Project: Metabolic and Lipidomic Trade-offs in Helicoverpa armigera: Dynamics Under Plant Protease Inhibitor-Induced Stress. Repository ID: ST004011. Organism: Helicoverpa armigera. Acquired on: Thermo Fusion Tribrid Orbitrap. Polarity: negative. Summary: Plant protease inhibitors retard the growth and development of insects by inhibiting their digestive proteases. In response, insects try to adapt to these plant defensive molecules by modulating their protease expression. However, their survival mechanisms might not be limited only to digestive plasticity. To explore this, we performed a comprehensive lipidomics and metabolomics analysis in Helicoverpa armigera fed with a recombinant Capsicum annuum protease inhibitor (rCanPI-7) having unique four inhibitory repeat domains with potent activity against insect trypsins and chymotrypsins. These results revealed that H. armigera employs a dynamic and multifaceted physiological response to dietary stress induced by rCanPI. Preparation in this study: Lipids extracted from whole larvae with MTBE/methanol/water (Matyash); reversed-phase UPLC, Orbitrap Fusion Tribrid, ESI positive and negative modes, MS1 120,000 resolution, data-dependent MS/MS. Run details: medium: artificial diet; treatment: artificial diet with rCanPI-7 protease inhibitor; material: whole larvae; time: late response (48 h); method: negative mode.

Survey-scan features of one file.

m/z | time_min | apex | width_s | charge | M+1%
463.2564 | 0.80 | 2.3e4 | 14 | - | -
437.2668 | 0.80 | 2.1e4 | 18 | - | -
941.5141 | 0.80 | 2.1e4 | 11 | - | -
419.2297 | 0.80 | 2.1e4 | 14 | - | -
313.1064 | 0.80 | 2.0e4 | 11 | - | -
331.1401 | 0.80 | 2.0e4 | 11 | - | -
334.1262 | 0.80 | 1.9e4 | 11 | - | -
268.1562 | 0.80 | 1.8e4 | 13 | - | -
238.0240 | 0.80 | 1.8e4 | 13 | - | -
363.2394 | 0.80 | 1.7e4 | 7 | - | -
489.2719 | 0.80 | 1.7e4 | 13 | - | -
291.1455 | 0.80 | 1.7e4 | 7 | - | -
680.2837 | 0.80 | 1.5e4 | 20 | - | -
297.1714 | 0.80 | 1.5e4 | 18 | - | -
319.1768 | 0.80 | 1.4e4 | 13 | - | -
337.1288 | 0.80 | 1.3e4 | 20 | - | -
448.2384 | 0.80 | 1.3e4 | 7 | - | -
461.2407 | 0.80 | 1.3e4 | 16 | - | -
315.0880 | 0.80 | 1.2e4 | 7 | - | -
328.0569 | 0.80 | 1.2e4 | 9 | - | -
275.1505 | 0.80 | 1.1e4 | 11 | - | -
385.2351 | 0.80 | 1.0e4 | 7 | - | -
372.2766 | 0.80 | 9.4e3 | 7 | - | -
393.0990 | 0.83 | 8.6e4 | 13 | 1 | 22
299.1874 | 0.83 | 8.2e4 | 14 | 1 | 15
303.2178 | 0.83 | 4.7e4 | 11 | - | -
347.0882 | 0.83 | 2.8e4 | 14 | - | -
411.1800 | 0.83 | 2.8e4 | 18 | - | -
229.1449 | 0.83 | 2.7e4 | 13 | - | -
428.2663 | 0.83 | 2.5e4 | 11 | - | -
348.1494 | 0.83 | 2.5e4 | 7 | - | -
721.4323 | 0.83 | 2.3e4 | 11 | - | -
408.2531 | 0.83 | 2.2e4 | 11 | - | -
306.2081 | 0.83 | 2.1e4 | 9 | - | -
446.2781 | 0.83 | 1.9e4 | 14 | - | -
543.2471 | 0.83 | 1.8e4 | 9 | - | -
401.2187 | 0.83 | 1.6e4 | 14 | - | -
421.2455 | 0.83 | 1.2e4 | 9 | - | -
371.2449 | 0.83 | 1.2e4 | 25 | - | -
415.2825 | 0.83 | 1.2e4 | 9 | - | -
